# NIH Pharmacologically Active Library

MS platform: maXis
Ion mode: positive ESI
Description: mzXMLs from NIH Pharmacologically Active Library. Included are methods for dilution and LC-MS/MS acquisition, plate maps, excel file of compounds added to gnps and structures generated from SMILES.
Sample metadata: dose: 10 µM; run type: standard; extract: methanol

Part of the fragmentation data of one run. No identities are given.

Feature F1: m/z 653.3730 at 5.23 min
<m_z>179.975 192.989 270.243 303.123 330.186 332.845 376.912 395.371 404.793 405.406 407.171 431.347 436.854 437.054 437.191 438.196 439.191 439.220 440.196 490.157 493.273 651.410</m_z>
<height>8 8 9 8 10 10 12 10 11 9 9 8 10 10 100 38 19 8 8 10 8 9</height>

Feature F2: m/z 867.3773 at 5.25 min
<m_z>175.022 190.077 326.942 384.914 422.375 424.992 437.186 438.195 453.164 453.253 454.168 455.164 455.842 468.808 496.864 648.670 671.774 676.512 703.018 731.399 767.653 858.079</m_z>
<height>7 7 10 7 12 9 7 7 100 11 40 15 8 8 7 7 8 8 8 7 7 10</height>

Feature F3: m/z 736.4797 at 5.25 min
<m_z>129.985 145.000 149.986 213.846 245.987 247.050 266.868 364.858 370.893 419.932 427.902 431.074 437.192 437.774 438.194 439.190 453.164 456.199 468.890 474.852 560.971 636.858</m_z>
<height>11 14 17 12 12 9 12 13 12 13 9 11 100 16 50 13 9 14 13 9 9 9</height>

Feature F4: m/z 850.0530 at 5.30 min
<m_z>160.973 186.084 211.067 227.939 236.966 291.021 355.776 357.266 437.199 438.199 439.201 449.260 451.298 461.267 470.961 543.990 593.290 630.400 675.990 700.350 807.999 809.007</m_z>
<height>28 20 21 21 26 22 20 31 46 21 21 21 25 26 21 21 25 22 23 25 100 22</height>

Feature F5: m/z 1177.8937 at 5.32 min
<m_z>130.160 133.094 161.145 175.149 181.123 193.116 195.136 196.048 201.171 203.178 229.190 243.208 275.204 295.185 339.259 357.280 358.281 359.280 360.284 375.292 376.303 968.960</m_z>
<height>5 7 7 7 6 6 14 6 6 6 7 5 7 6 10 100 42 15 5 5 6 8</height>

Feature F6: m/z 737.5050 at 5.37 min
<m_z>144.072 181.077 200.952 203.071 254.993 321.934 344.171 419.374 465.277 489.246 514.719 528.862 529.192 540.209 677.725 678.704 692.724 692.776 696.353 733.387 735.450 737.497</m_z>
<height>9 7 6 9 6 6 7 6 5 7 6 6 8 9 7 6 7 6 6 8 7 100</height>

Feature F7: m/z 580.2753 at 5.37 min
<m_z>103.894 111.118 120.980 125.126 130.051 131.046 131.839 140.016 147.914 155.081 161.009 162.003 177.033 181.063 182.071 185.039 189.999 231.044 306.079 348.202 505.230 505.239</m_z>
<height>12 19 14 14 18 35 12 18 12 17 17 24 100 17 17 33 19 45 15 17 20 14</height>

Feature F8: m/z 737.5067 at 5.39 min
<m_z>210.016 304.980 321.235 339.707 404.934 428.846 435.175 447.935 469.869 483.141 511.419 553.118 566.638 606.868 633.913 656.888 690.703 695.954 719.184 725.872 735.480 737.499</m_z>
<height>9 5 6 5 6 5 5 5 7 7 5 5 5 5 8 6 6 6 5 7 5 100</height>

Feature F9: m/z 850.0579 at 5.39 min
<m_z>133.994 139.028 169.055 219.987 245.940 301.127 330.381 347.929 349.200 393.829 418.002 437.196 438.194 512.752 523.985 566.434 575.007 679.861 731.104 745.999 790.015 807.997</m_z>
<height>12 12 13 9 9 10 12 11 8 10 10 100 24 9 10 9 9 9 9 10 9 35</height>

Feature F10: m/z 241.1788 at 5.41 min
<m_z>100.971 101.947 116.117 124.093 131.970 156.077 157.086 158.967 159.103 165.034 167.070 170.105 171.104 173.006 176.066 183.884 184.121 185.123 195.090 198.102 223.124 239.159</m_z>
<height>27 17 30 32 21 17 21 17 19 28 21 28 100 12 17 13 19 13 15 17 20 24</height>

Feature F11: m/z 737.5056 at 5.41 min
<m_z>225.025 300.892 305.905 310.875 321.995 355.161 362.028 402.103 419.859 432.154 437.168 437.206 438.195 466.876 499.219 504.677 573.133 585.049 598.654 655.435 735.464 737.501</m_z>
<height>17 13 12 13 15 13 14 13 13 12 14 15 13 12 12 12 14 13 15 12 12 100</height>

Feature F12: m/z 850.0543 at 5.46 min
<m_z>102.052 172.961 253.102 268.004 282.936 302.212 316.303 364.904 370.832 388.978 391.081 437.192 438.199 457.224 470.952 550.102 656.964 673.028 675.978 676.021 691.420 808.001</m_z>
<height>29 24 33 27 35 22 21 21 22 21 29 73 36 25 21 21 22 23 24 26 22 100</height>

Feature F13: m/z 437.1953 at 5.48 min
<m_z>91.054 102.094 107.084 133.065 134.068 147.095 160.918 169.016 186.223 229.130 250.100 270.882 273.065 275.081 285.113 293.185 310.107 311.286 340.749 347.888 420.189 437.194</m_z>
<height>20 22 21 22 22 22 28 24 20 21 23 20 22 21 22 22 20 22 20 26 25 100</height>

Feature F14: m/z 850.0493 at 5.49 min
<m_z>268.242 296.082 340.944 363.992 435.183 437.193 438.203 441.919 452.838 466.497 471.955 490.021 505.822 550.700 563.983 565.004 583.850 635.738 693.955 763.804 782.681 808.001</m_z>
<height>15 15 14 16 16 100 16 16 14 16 14 17 17 16 17 15 21 22 15 20 19 47</height>

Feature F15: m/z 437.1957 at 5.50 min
<m_z>91.051 129.970 131.070 133.065 134.065 149.030 151.075 207.101 234.845 245.111 267.164 285.130 290.197 313.210 317.139 319.127 353.150 362.281 393.114 398.190 417.298 437.191</m_z>
<height>43 41 47 44 51 38 37 37 35 39 40 40 45 33 47 36 47 51 38 39 33 100</height>

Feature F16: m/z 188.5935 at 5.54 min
<m_z>100.969 113.944 117.072 120.971 128.055 132.959 134.834 139.101 142.067 145.089 146.096 156.107 159.103 173.891</m_z>
<height>35 30 44 32 16 25 33 16 44 37 44 43 100 26</height>

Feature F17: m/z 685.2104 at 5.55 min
<m_z>86.055 177.013 201.090 265.971 270.168 275.943 298.034 300.016 308.847 330.902 353.149 353.912 354.097 354.198 355.101 355.146 356.090 372.103 374.102 530.855 550.958 648.346</m_z>
<height>9 8 9 9 9 6 14 6 8 10 9 6 100 7 17 8 29 8 8 7 8 7</height>

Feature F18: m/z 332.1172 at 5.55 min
<m_z>99.003 116.008 121.067 123.045 123.120 154.017 154.953 155.021 156.013 157.016 161.090 167.071 175.019 196.075 213.077 214.069 232.044 245.142 247.036 276.054 278.043 284.160</m_z>
<height>41 18 23 24 37 100 18 32 37 25 18 19 22 32 23 18 22 24 33 43 19 19</height>

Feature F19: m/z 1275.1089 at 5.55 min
<m_z>155.049 217.761 222.099 273.183 273.301 298.045 300.022 354.099 355.096 356.097 356.355 357.095 373.120 458.872 665.573 726.891 791.134 863.043 920.907 943.995 944.976 993.511</m_z>
<height>9 8 13 9 12 14 20 100 18 22 11 9 9 10 11 11 9 9 10 38 15 9</height>

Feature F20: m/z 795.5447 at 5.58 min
<m_z>131.118 273.071 280.931 289.045 312.168 331.217 391.010 405.859 439.182 469.330 478.894 481.747 493.848 496.807 554.757 567.581 583.043 607.285 655.674 692.247 733.355 795.546</m_z>
<height>16 11 13 19 15 15 13 19 13 11 19 14 13 17 10 21 15 10 12 18 12 100</height>

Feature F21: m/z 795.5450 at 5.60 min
<m_z>236.164 250.188 270.001 279.998 312.087 334.969 359.136 359.242 365.139 368.933 369.936 384.863 407.187 410.306 413.221 415.247 564.777 611.726 650.623 727.728 754.848 795.546</m_z>
<height>14 17 16 16 16 19 16 19 15 15 21 22 15 18 35 16 14 16 18 17 17 100</height>

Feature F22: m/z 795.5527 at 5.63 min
<m_z>244.174 311.165 328.120 339.942 348.181 349.206 349.263 350.204 368.807 383.194 409.232 411.326 413.229 414.235 451.742 491.339 554.279 602.072 607.736 675.638 678.714 704.798</m_z>
<height>16 18 19 19 14 20 14 15 16 16 32 20 100 19 19 17 14 19 16 16 14 18</height>

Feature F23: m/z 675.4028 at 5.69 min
<m_z>106.026 157.088 177.022 177.068 195.040 226.948 233.096 234.094 242.073 274.105 282.093 287.192 289.099 289.155 289.218 290.159 291.160 349.209 409.246 443.212 501.457 517.948</m_z>
<height>11 9 9 9 9 11 26 9 9 10 12 11 9 100 11 22 9 11 9 11 11 12</height>

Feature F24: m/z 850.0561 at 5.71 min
<m_z>168.122 273.107 290.964 299.919 348.962 353.112 375.118 489.915 501.226 511.432 532.943 561.990 563.987 675.977 678.730 688.356 694.013 706.177 736.819 807.995 809.014 809.984</m_z>
<height>27 28 25 23 27 30 26 26 25 34 26 25 23 65 27 29 26 26 30 100 25 31</height>

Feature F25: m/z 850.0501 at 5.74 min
<m_z>175.035 178.026 235.092 270.964 328.968 329.969 411.936 417.221 431.943 518.895 543.947 555.822 576.215 584.014 636.200 675.996 694.994 729.506 779.105 807.996 809.005 809.313</m_z>
<height>44 42 43 50 58 50 44 40 41 40 48 40 43 58 43 100 44 53 44 94 62 50</height>

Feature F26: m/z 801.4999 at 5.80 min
<m_z>119.092 226.940 271.144 329.231 343.230 345.931 404.878 407.173 409.951 413.262 421.177 421.267 474.926 477.475 487.983 541.209 603.118 657.337 679.104 775.016 798.344 801.500</m_z>
<height>15 15 15 19 13 19 20 13 14 15 13 16 15 17 14 13 15 14 14 15 15 100</height>

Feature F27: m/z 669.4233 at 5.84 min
<m_z>156.072 172.067 184.075 199.097 202.102 229.106 243.124 287.150 294.939 302.171 306.894 315.192 321.121 342.151 354.137 384.126 419.214 420.226 448.908 460.554 519.725 557.286</m_z>
<height>76 59 84 59 63 53 69 58 57 65 57 53 100 57 74 66 85 58 54 66 54 100</height>

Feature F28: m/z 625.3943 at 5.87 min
<m_z>149.083 182.988 196.095 209.007 214.971 215.093 224.950 258.107 262.867 282.920 296.188 307.153 313.114 326.863 335.162 339.237 340.081 340.157 386.090 418.087 621.417 625.387</m_z>
<height>20 22 23 19 20 18 31 24 18 20 24 20 19 27 18 34 21 23 19 27 20 100</height>

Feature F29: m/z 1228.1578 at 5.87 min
<m_z>200.828 238.181 254.757 306.692 307.143 308.144 325.170 338.900 444.080 575.928 702.121 712.830 822.816 857.730 857.928 877.379 903.702 911.719 927.199 944.009 944.952 945.038</m_z>
<height>6 6 6 6 100 10 7 6 6 7 8 6 5 6 5 6 5 7 8 18 6 5</height>

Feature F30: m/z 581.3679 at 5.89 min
<m_z>129.986 130.895 142.055 179.108 229.097 243.111 247.948 249.952 259.109 261.089 264.115 273.130 294.188 307.140 311.124 313.943 370.774 431.930 455.073 504.314 578.855 581.360</m_z>
<height>18 23 22 15 24 14 25 23 18 20 14 14 16 18 19 18 17 18 24 15 25 100</height>

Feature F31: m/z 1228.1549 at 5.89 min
<m_z>121.070 165.917 191.111 231.829 269.871 305.815 307.062 307.097 307.143 308.147 381.213 424.923 574.253 579.760 635.046 794.973 806.377 863.306 865.600 909.533 943.990 996.028</m_z>
<height>8 9 10 9 11 9 8 9 100 17 7 10 8 8 8 7 7 7 7 11 16 10</height>

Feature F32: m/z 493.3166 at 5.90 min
<m_z>113.005 155.075 171.061 176.981 209.117 238.876 243.115 279.156 287.140 319.287 342.921 357.799 373.301 375.191 382.197 388.738 449.836 454.220 455.366 461.173 491.330 493.314</m_z>
<height>7 7 6 7 8 6 7 10 9 8 9 7 8 8 6 6 6 10 7 7 7 100</height>

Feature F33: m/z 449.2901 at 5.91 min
<m_z>109.100 111.048 127.032 141.047 158.967 168.073 171.058 175.834 198.020 241.983 257.005 274.023 331.170 339.190 359.144 359.247 377.187 391.864 409.267 447.290 447.366 449.288</m_z>
<height>11 8 11 12 8 9 10 7 9 7 9 8 10 12 7 8 7 8 11 15 10 100</height>

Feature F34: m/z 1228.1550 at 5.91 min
<m_z>132.989 155.057 259.151 306.138 307.138 307.721 308.158 309.151 312.193 321.135 328.214 337.250 437.166 494.339 522.037 733.721 780.678 848.841 872.923 958.685 1033.618 1056.310</m_z>
<height>38 37 35 41 100 41 89 42 52 36 62 41 39 37 33 43 35 34 32 44 33 36</height>

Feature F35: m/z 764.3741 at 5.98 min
<m_z>136.039 145.061 199.072 211.071 214.009 267.022 270.070 323.087 377.131 379.148 380.142 381.141 420.177 421.174 435.216 476.237 477.235 532.300 533.303 635.326 636.327 637.328</m_z>
<height>18 88 29 23 13 15 14 53 14 57 22 18 50 15 15 69 22 100 37 73 39 23</height>

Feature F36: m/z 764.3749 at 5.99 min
<m_z>127.050 145.061 153.067 199.072 256.098 267.026 270.068 271.073 291.113 323.084 347.175 364.111 379.147 380.152 420.174 476.235 477.240 532.299 533.309 635.327 636.328 637.330</m_z>
<height>17 90 18 35 17 26 39 16 15 29 21 18 70 21 100 63 33 82 29 89 38 21</height>

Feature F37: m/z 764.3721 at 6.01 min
<m_z>99.056 145.061 199.072 211.067 257.957 270.070 279.017 323.080 326.144 347.192 377.131 379.144 401.214 419.181 420.173 421.180 476.242 532.303 533.300 635.315 635.330 636.327</m_z>
<height>27 87 52 29 28 42 29 34 27 39 36 100 38 73 97 31 52 71 46 38 68 47</height>

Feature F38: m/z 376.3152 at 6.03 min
<m_z>78.074 102.092 115.989 123.120 128.109 147.008 149.028 162.079 168.176 184.137 184.884 204.122 221.080 255.021 285.184 297.175 305.199 311.292 324.213 355.108 368.349 369.358</m_z>
<height>32 84 33 60 30 33 41 34 48 29 29 33 30 34 29 30 31 100 34 36 87 45</height>

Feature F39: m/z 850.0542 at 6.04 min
<m_z>123.117 140.027 158.080 209.111 212.907 220.953 255.928 391.940 428.146 429.956 472.963 483.816 524.295 543.960 565.066 628.294 635.087 695.987 805.734 808.002 809.012 816.294</m_z>
<height>19 18 22 18 18 19 23 21 17 24 20 16 16 17 18 17 21 19 19 100 31 18</height>

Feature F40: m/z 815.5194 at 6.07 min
<m_z>149.130 175.151 204.984 221.113 274.145 287.157 307.903 322.943 357.139 368.227 419.884 437.167 438.891 441.304 496.169 509.288 590.763 729.400 730.410 770.287 813.564 815.517</m_z>
<height>36 23 20 24 20 22 22 20 23 25 22 19 21 21 22 22 20 27 22 23 20 100</height>

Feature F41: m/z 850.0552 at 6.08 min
<m_z>141.122 155.000 176.000 214.916 231.829 234.119 291.236 303.692 344.914 368.349 371.174 473.838 484.814 506.754 515.944 566.046 646.863 694.013 783.468 807.999 808.998 810.051</m_z>
<height>24 24 21 22 31 27 26 26 24 30 22 27 26 20 26 24 25 34 21 100 42 24</height>

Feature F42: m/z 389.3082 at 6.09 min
<m_z>68.987 95.085 106.074 107.084 109.103 119.080 129.089 131.093 133.098 135.114 147.115 148.120 150.142 159.112 163.111 169.105 176.135 207.032 223.073 225.048 226.047 229.198</m_z>
<height>39 41 36 100 36 34 35 37 56 71 66 44 39 40 57 36 35 35 38 48 59 42</height>

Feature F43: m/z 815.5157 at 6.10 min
<m_z>158.967 164.978 231.008 244.134 293.359 353.835 358.153 371.300 372.317 376.785 398.202 409.162 446.151 480.459 492.408 580.231 725.218 747.142 751.779 757.470 813.536 815.512</m_z>
<height>34 27 21 25 31 25 19 24 22 29 19 20 24 23 24 24 19 21 20 26 24 100</height>

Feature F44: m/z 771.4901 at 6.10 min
<m_z>111.036 140.077 141.049 185.119 258.139 267.962 319.223 386.721 419.118 419.211 420.223 445.810 455.069 455.316 473.145 479.239 488.784 510.515 601.141 607.953 686.375 771.480</m_z>
<height>8 9 8 10 9 7 8 8 9 6 7 8 8 9 10 6 8 7 7 7 15 100</height>

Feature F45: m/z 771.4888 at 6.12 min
<m_z>111.063 113.056 155.067 243.128 267.923 307.034 324.059 344.027 354.426 356.941 371.235 419.241 426.862 479.252 485.117 524.323 550.322 611.048 669.466 685.377 735.993 771.484</m_z>
<height>14 10 16 12 11 13 11 12 13 9 9 9 10 10 12 10 11 11 9 9 18 100</height>

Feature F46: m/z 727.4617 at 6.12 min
<m_z>59.909 133.106 171.064 259.119 271.155 274.145 296.271 303.126 355.120 359.208 363.210 394.932 432.812 464.248 479.234 491.454 545.966 583.120 611.314 641.340 680.947 727.456</m_z>
<height>7 6 7 8 13 6 6 7 7 6 6 6 6 6 6 7 7 7 6 9 8 100</height>

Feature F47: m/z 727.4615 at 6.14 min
<m_z>135.000 156.080 177.092 185.111 199.089 203.954 287.151 317.157 320.130 322.993 324.242 343.113 345.202 379.933 384.126 389.171 479.226 544.135 548.787 641.336 685.421 727.458</m_z>
<height>7 7 8 6 5 7 6 6 6 7 5 8 7 6 6 6 7 9 6 6 6 100</height>

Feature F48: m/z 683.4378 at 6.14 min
<m_z>86.994 112.049 171.061 184.105 199.103 230.114 247.116 271.147 272.161 318.924 340.302 354.213 391.184 394.189 395.870 413.975 427.010 508.516 597.322 604.322 645.269 683.432</m_z>
<height>3 4 4 4 5 4 4 4 4 4 4 4 5 5 4 3 4 4 4 4 5 100</height>

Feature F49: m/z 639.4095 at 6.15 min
<m_z>95.070 126.065 127.035 142.965 155.066 170.978 193.122 200.103 217.050 227.123 243.112 246.100 251.137 271.144 273.104 279.040 301.137 546.938 553.298 554.298 608.414 639.410</m_z>
<height>8 7 7 9 7 7 8 10 7 7 12 7 9 7 12 7 11 8 18 10 8 100</height>

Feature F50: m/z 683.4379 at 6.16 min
<m_z>188.063 191.921 200.097 214.111 215.088 243.112 256.020 259.138 262.104 272.053 301.082 315.168 331.156 360.092 391.459 409.351 425.293 490.140 558.293 615.553 680.837 683.430</m_z>
<height>7 10 6 6 6 10 6 5 6 7 6 6 7 6 7 6 6 6 6 6 6 100</height>

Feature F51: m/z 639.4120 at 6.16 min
<m_z>141.057 144.969 170.089 171.074 186.093 199.092 201.848 218.075 226.910 257.146 273.094 274.161 301.140 341.235 363.089 375.190 376.194 400.198 486.885 498.259 635.883 639.406</m_z>
<height>4 4 4 4 5 4 4 8 4 4 4 5 7 4 4 4 4 5 4 4 4 100</height>

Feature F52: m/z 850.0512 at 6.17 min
<m_z>153.988 156.936 175.988 238.959 276.973 299.909 332.258 368.369 376.808 401.964 440.966 471.955 482.993 520.801 566.941 634.294 656.006 694.013 729.700 746.973 808.010 809.002</m_z>
<height>16 20 39 17 16 16 15 16 17 16 17 16 16 15 17 18 17 16 18 16 100 22</height>

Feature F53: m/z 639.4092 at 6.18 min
<m_z>118.994 141.052 155.002 155.073 183.099 199.094 232.092 243.124 257.137 303.130 321.956 360.156 381.124 393.426 424.485 439.375 485.976 545.328 553.303 553.361 554.297 639.407</m_z>
<height>6 6 6 7 12 9 6 11 7 6 7 9 7 8 6 7 7 7 8 7 12 100</height>

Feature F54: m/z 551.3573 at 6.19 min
<m_z>111.038 117.962 142.060 163.155 188.077 199.095 275.141 287.906 301.138 303.155 305.077 308.885 313.830 324.837 351.137 362.880 363.123 386.475 418.087 465.250 498.952 551.356</m_z>
<height>6 14 8 6 5 12 6 7 6 6 6 6 6 6 8 6 6 7 6 13 6 100</height>

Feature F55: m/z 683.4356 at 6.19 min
<m_z>66.981 131.150 151.075 173.089 216.099 243.127 274.056 298.243 301.142 344.123 353.176 354.115 361.267 383.826 388.892 435.221 454.721 476.710 497.948 514.164 677.995 683.436</m_z>
<height>13 16 17 15 16 14 22 16 16 17 17 14 13 13 21 15 16 19 13 13 13 100</height>

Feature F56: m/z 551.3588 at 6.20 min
<m_z>111.045 117.959 139.000 156.077 157.081 171.060 172.067 186.084 187.946 199.238 232.933 234.208 271.151 287.144 306.132 426.245 438.895 465.240 466.255 479.352 525.617 551.354</m_z>
<height>4 4 5 4 9 7 5 5 4 4 4 4 4 7 4 4 4 17 4 4 4 100</height>

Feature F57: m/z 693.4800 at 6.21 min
<m_z>136.031 235.119 266.917 288.947 291.212 301.137 345.136 353.681 372.832 410.205 419.174 442.907 443.225 480.970 517.033 525.277 529.540 604.649 652.869 679.706 690.050 693.474</m_z>
<height>9 7 10 8 10 20 7 8 10 9 10 8 7 12 7 10 11 9 8 9 8 100</height>

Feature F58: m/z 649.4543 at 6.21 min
<m_z>187.098 259.122 306.163 323.808 359.254 360.254 371.208 416.242 433.031 454.004 474.961 481.261 486.757 487.381 532.190 533.265 545.379 559.116 606.192 642.461 646.685 649.447</m_z>
<height>4 5 3 5 3 4 4 3 4 4 3 4 4 3 3 4 3 4 4 4 3 100</height>

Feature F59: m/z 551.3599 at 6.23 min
<m_z>105.975 111.039 115.941 127.036 142.061 171.066 174.128 187.054 188.069 199.093 199.878 214.081 245.036 352.207 354.324 366.982 371.207 376.445 452.825 465.238 544.984 551.354</m_z>
<height>5 5 4 4 5 12 5 6 5 6 5 5 4 6 5 4 5 4 5 6 5 100</height>

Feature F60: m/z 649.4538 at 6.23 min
<m_z>177.119 219.173 251.155 261.131 327.137 330.287 342.990 350.320 355.194 368.181 372.816 375.137 375.260 379.153 424.131 427.520 482.271 499.107 534.092 638.692 647.444 649.447</m_z>
<height>8 7 9 7 7 9 6 7 6 6 6 6 7 7 6 6 6 7 7 6 8 100</height>

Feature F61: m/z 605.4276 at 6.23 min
<m_z>105.074 116.053 213.846 220.838 285.846 314.892 315.194 317.206 329.022 329.278 396.705 425.173 436.230 495.756 499.534 540.607 556.431 560.429 567.955 602.535 603.548 605.423</m_z>
<height>4 4 4 5 5 6 6 4 5 7 5 6 7 4 4 5 4 4 5 5 5 100</height>

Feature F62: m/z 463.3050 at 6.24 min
<m_z>95.120 113.018 129.988 133.881 139.997 141.048 142.058 155.062 159.120 178.895 186.084 187.913 215.090 227.981 256.753 282.194 297.230 307.833 322.295 377.206 399.219 463.298</m_z>
<height>9 8 8 8 9 11 13 12 9 10 9 9 9 9 14 10 10 8 11 9 8 100</height>

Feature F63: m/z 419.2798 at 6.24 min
<m_z>83.088 101.959 124.992 155.047 162.903 194.213 199.097 253.070 257.110 263.093 288.210 291.154 307.145 308.165 313.203 322.220 334.179 337.199 388.256 401.257 417.403 419.275</m_z>
<height>27 40 29 22 33 24 29 26 24 29 24 22 32 24 20 34 24 22 23 23 20 100</height>
